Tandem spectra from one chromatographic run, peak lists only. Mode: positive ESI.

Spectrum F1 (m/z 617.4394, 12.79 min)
[176.953,100]
[144.930,12]
[250.991,9]
[599.431,8]
[543.415,3]
[423.376,3]

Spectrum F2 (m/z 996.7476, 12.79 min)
[978.604,100]
[979.773,34]
[960.814,20]
[964.656,9]
[943.807,7]
[961.950,7]
[928.845,6]
[952.985,6]
[942.900,6]
[457.445,5]
[278.097,5]
[933.684,4]
[719.457,4]
[938.831,4]
[635.461,4]
[968.656,3]
[883.369,3]
[721.483,3]
[363.162,3]

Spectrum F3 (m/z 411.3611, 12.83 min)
[393.354,100]
[289.129,33]
[355.132,21]
[392.475,11]
[375.407,8]
[341.253,7]
[271.237,7]
[287.174,6]
[394.291,5]
[383.338,5]
[327.243,5]
[253.186,5]
[285.266,4]
[365.378,4]
[313.316,4]
[275.281,4]
[337.248,3]
[295.238,3]
[191.159,3]
[319.381,3]
[157.119,3]

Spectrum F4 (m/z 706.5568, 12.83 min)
[688.619,100]
[687.640,86]
[670.641,11]
[669.611,8]
[427.404,7]
[689.532,5]
[509.405,4]
[411.368,4]
[593.591,4]
[671.641,4]
[425.392,3]
[453.456,3]
[428.373,3]

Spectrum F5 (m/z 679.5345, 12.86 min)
[566.502,100]
[548.462,15]
[661.605,14]
[245.163,13]
[565.849,11]
[358.288,10]
[435.358,8]
[660.772,5]
[651.604,4]

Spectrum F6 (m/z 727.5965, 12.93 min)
[646.539,100]
[709.620,52]
[708.733,24]
[606.527,21]
[678.585,18]
[250.112,14]
[628.555,13]
[691.613,8]
[372.326,8]
[710.512,7]
[498.410,7]
[252.161,5]
[564.548,4]
[292.113,4]
[344.254,4]
[337.289,4]
[296.234,4]
[681.666,3]
[682.623,3]
[430.346,3]
[470.375,3]
[590.517,3]
[647.359,3]
[538.514,3]
[269.200,3]
[318.275,3]

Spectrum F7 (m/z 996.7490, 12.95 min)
[978.730,100]
[979.636,33]
[978.015,20]
[960.746,17]
[961.770,14]
[965.576,12]
[928.640,11]
[964.643,8]
[933.822,8]
[927.700,7]
[942.893,6]
[938.605,5]
[959.973,5]
[860.604,5]
[952.686,5]
[925.660,5]
[937.589,5]
[943.761,4]
[858.674,4]
[988.183,4]
[953.714,3]
[910.702,3]
[718.257,3]
[963.416,3]
[719.359,3]
[872.680,3]
[929.714,3]
[968.671,3]

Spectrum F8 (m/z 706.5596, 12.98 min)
[688.608,100]
[687.605,30]
[593.501,15]
[689.553,15]
[670.597,11]
[671.632,7]
[592.523,6]
[638.467,4]

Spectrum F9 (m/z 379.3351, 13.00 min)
[361.302,100]
[159.060,70]
[157.062,37]
[253.150,26]
[295.275,21]
[343.356,15]
[239.141,14]
[171.034,14]
[199.101,14]
[351.344,13]
[309.219,13]
[225.107,12]
[211.097,12]
[185.157,11]
[281.224,9]
[323.141,9]
[267.124,8]
[183.074,7]
[207.199,7]
[360.254,7]
[347.256,6]
[137.123,6]
[283.288,6]
[149.068,5]
[109.108,5]
[333.235,5]
[255.179,5]
[197.129,4]
[271.229,4]
[245.239,4]
[297.257,4]
[213.133,4]
[123.036,4]
[173.179,3]
[307.147,3]
[269.255,3]

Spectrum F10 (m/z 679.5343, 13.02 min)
[566.436,100]
[245.137,15]
[548.435,15]
[661.568,12]
[358.246,10]
[435.353,8]
[651.637,3]

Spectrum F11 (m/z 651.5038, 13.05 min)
[538.398,100]
[449.329,29]
[633.456,22]
[520.370,16]
[537.796,13]
[583.383,10]
[316.168,9]
[203.056,9]
[623.478,5]

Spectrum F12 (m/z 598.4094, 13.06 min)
[580.572,100]
[581.471,36]
[513.280,31]
[579.602,19]
[332.240,19]
[461.291,11]
[516.537,11]
[393.288,10]
[411.248,10]
[479.326,8]
[562.532,8]
[563.475,5]
[495.414,4]
[417.346,4]
[530.441,3]
[552.563,3]

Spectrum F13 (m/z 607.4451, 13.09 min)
[549.344,100]
[589.508,44]
[588.583,12]
[551.301,6]
[571.425,5]
[590.456,4]
[481.310,4]
[561.521,4]
[560.472,3]

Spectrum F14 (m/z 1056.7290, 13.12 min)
[661.406,100]
[643.429,42]
[1038.766,37]
[592.398,6]
[891.728,5]
[625.407,4]
[1039.689,4]

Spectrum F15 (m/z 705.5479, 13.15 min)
[592.466,100]
[687.605,25]
[574.514,14]
[245.140,13]
[461.404,9]
[686.744,9]
[358.286,8]
[677.641,4]
[669.580,4]
[564.548,3]
[593.238,3]

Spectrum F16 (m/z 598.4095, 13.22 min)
[580.537,100]
[581.460,80]
[332.198,75]
[516.515,31]
[513.342,23]
[579.568,19]
[411.322,17]
[461.287,15]
[393.200,12]
[479.312,11]
[562.519,7]
[343.201,6]
[563.494,6]
[553.466,6]
[250.298,5]
[443.290,4]
[537.565,4]
[417.306,4]
[485.276,4]
[435.336,4]
[552.605,3]
[495.475,3]
[441.427,3]
[512.651,3]
[530.450,3]

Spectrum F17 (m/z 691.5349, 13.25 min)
[592.419,100]
[673.549,21]
[574.452,15]
[475.378,11]
[578.430,10]
[217.099,9]
[330.236,7]
[672.584,5]
[655.914,5]

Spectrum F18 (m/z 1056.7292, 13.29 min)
[661.393,100]
[1038.787,58]
[643.439,43]
[1039.672,8]
[891.686,7]
[592.467,5]
[647.350,5]
[679.255,4]
[1020.744,4]
[629.497,4]
[675.428,4]
[1012.832,3]
[1028.557,3]
[662.328,3]

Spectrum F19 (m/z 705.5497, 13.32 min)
[592.486,100]
[687.569,24]
[245.136,15]
[574.525,14]
[358.255,10]
[705.544,10]
[461.487,9]
[591.501,6]
[686.604,5]
[677.568,3]

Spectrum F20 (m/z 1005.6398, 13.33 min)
[892.578,100]
[555.360,35]
[987.775,21]
[779.503,16]
[977.781,13]
[874.589,11]
[614.470,10]
[761.444,9]
[632.458,6]
[987.041,5]
[424.235,5]
[311.133,3]
[451.381,3]

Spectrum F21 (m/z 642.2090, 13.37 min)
[355.069,100]
[237.079,41]
[341.017,23]
[281.050,22]
[266.998,16]
[223.062,13]
[285.008,10]
[299.061,10]
[624.461,10]
[359.027,9]
[374.232,9]
[624.570,7]
[221.085,7]
[308.255,6]
[283.262,6]
[371.097,5]
[356.220,5]
[339.194,4]
[109.100,4]
[95.085,3]
[620.933,3]
[452.040,3]

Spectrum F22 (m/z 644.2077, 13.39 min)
[595.136,100]
[373.110,36]
[626.558,33]
[625.560,33]
[447.104,24]
[357.070,23]
[371.074,21]
[609.089,19]
[355.170,15]
[372.092,12]
[594.228,12]
[356.091,10]
[445.121,7]
[223.077,7]
[225.124,7]
[564.583,6]
[579.236,5]
[446.084,5]
[224.002,3]

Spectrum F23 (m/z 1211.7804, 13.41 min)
[1083.742,100]
[936.608,76]
[826.509,48]
[713.493,23]
[1193.846,20]
[823.538,20]
[536.339,14]
[676.463,10]
[1179.940,3]
[1084.729,3]

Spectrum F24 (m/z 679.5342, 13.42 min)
[580.481,100]
[562.497,14]
[231.151,12]
[344.288,9]
[449.406,9]
[661.562,8]
[566.546,5]
[651.533,4]

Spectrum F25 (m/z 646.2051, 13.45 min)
[597.039,100]
[628.534,49]
[373.177,23]
[627.594,20]
[611.331,18]
[357.100,18]
[375.138,18]
[359.096,17]
[449.149,15]
[447.235,11]
[358.077,11]
[225.012,9]
[604.602,9]
[371.085,8]
[374.055,8]
[448.118,7]
[603.678,6]
[581.094,6]
[629.529,6]
[609.734,6]
[610.720,5]
[364.385,5]
[223.114,5]
[381.451,4]

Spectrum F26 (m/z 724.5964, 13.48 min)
[679.499,100]
[706.580,21]
[705.568,7]
[676.665,6]
[677.703,4]
[231.098,4]

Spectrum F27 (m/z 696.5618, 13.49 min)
[678.629,100]
[696.571,16]
[640.432,11]
[660.669,11]
[679.625,10]
[680.434,8]
[677.619,6]
[612.368,5]

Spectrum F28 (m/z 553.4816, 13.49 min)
[535.497,100]
[461.451,54]
[536.425,33]
[443.447,10]
[534.869,8]
[485.333,5]

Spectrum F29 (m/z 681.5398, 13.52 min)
[451.379,100]
[450.376,83]
[645.628,79]
[422.381,60]
[423.384,57]
[403.148,54]
[449.373,30]
[421.378,27]
[381.383,26]
[231.170,7]
[577.527,6]
[364.357,6]
[469.390,6]
[232.173,6]
[199.180,5]
[185.165,5]
[468.384,5]
[227.176,5]
[421.274,5]
[228.178,4]
[663.625,4]
[186.167,3]
[200.183,3]
[322.212,3]
[100.112,3]

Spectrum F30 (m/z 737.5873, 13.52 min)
[719.592,100]
[718.603,31]
[679.506,23]
[701.587,11]
[720.481,10]
[691.581,5]
[692.590,4]
[669.433,4]
[705.511,3]

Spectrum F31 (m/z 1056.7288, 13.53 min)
[661.456,100]
[643.456,37]
[1038.771,29]
[592.437,5]
[891.721,4]
[625.532,3]

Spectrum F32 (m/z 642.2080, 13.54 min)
[355.069,100]
[237.079,45]
[281.051,31]
[341.018,19]
[266.998,17]
[223.062,16]
[285.009,11]
[299.063,9]
[359.027,7]
[429.093,7]
[371.103,6]
[149.046,5]
[551.607,4]
[313.219,4]
[125.985,4]
[91.965,4]
[316.238,4]
[150.121,3]
[361.365,3]

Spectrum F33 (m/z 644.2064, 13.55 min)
[595.113,100]
[373.059,29]
[447.120,22]
[371.162,19]
[609.181,18]
[357.132,17]
[626.545,17]
[355.092,12]
[372.108,11]
[625.897,8]
[356.087,7]
[223.003,7]
[579.157,6]
[446.135,6]
[445.138,5]
[207.027,4]
[593.804,4]
[225.052,4]

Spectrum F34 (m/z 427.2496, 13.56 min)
[427.250,100]
[247.063,26]
[179.001,20]
[194.996,15]
[263.058,13]
[261.079,9]
[265.073,8]
[279.089,5]
[329.141,5]
[210.990,5]
[164.985,4]
[197.011,4]
[180.980,4]
[277.074,3]
[347.152,3]
[279.053,2]
[281.069,2]
[345.168,2]
[345.142,1]
[213.006,1]
[295.084,1]
[229.001,1]
[196.975,1]
[192.979,1]
[409.345,1]

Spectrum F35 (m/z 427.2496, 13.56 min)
[329.080,100]
[260.954,93]
[246.983,81]
[178.907,57]
[409.306,37]
[194.933,15]
[263.007,15]
[347.088,14]
[345.077,14]
[427.247,13]
[279.040,12]
[277.065,9]
[164.954,7]
[371.257,7]
[343.193,7]
[223.099,5]
[271.159,4]
[265.077,4]
[411.212,4]

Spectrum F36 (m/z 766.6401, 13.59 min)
[748.646,100]
[679.547,78]
[766.634,48]
[749.605,27]
[747.663,19]
[708.760,16]
[730.612,13]
[731.657,7]
[231.127,6]
[734.755,4]
[710.596,3]
[706.722,3]
[721.486,3]

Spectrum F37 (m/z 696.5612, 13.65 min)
[678.579,100]
[679.526,15]
[660.583,11]
[419.071,5]
[677.451,3]
[638.477,3]

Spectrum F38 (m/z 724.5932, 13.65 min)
[231.170,100]
[449.373,96]
[421.378,42]
[185.165,21]
[466.399,16]
[213.159,15]
[467.383,13]
[132.102,11]
[227.175,10]
[186.148,10]
[578.533,8]
[199.180,8]
[520.446,8]
[413.275,6]
[336.289,6]
[676.563,4]
[486.342,4]
[677.566,3]
[651.543,3]
[566.453,3]
[217.155,3]
[118.086,3]
[463.389,3]

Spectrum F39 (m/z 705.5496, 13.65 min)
[606.431,100]
[592.483,95]
[687.561,43]
[574.498,18]
[705.557,16]
[245.137,16]
[588.456,15]
[475.380,12]
[358.241,11]
[231.138,10]
[461.395,10]
[686.605,9]
[344.199,9]
[677.496,8]
[591.507,5]
[669.584,5]
[227.125,4]
[607.127,3]

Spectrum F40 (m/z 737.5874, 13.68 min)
[719.606,100]
[718.778,31]
[679.565,21]
[701.599,15]
[720.499,14]
[669.506,7]
[691.582,4]
[705.574,4]
[677.666,4]
[702.508,4]
[700.702,3]
[692.655,3]

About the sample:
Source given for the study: soil microbial community
Acquired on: LTQ Orbitrap Velos Pro
Treatment: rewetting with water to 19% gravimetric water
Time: 20 min after wet-up
Material: arid grassland soil
Method: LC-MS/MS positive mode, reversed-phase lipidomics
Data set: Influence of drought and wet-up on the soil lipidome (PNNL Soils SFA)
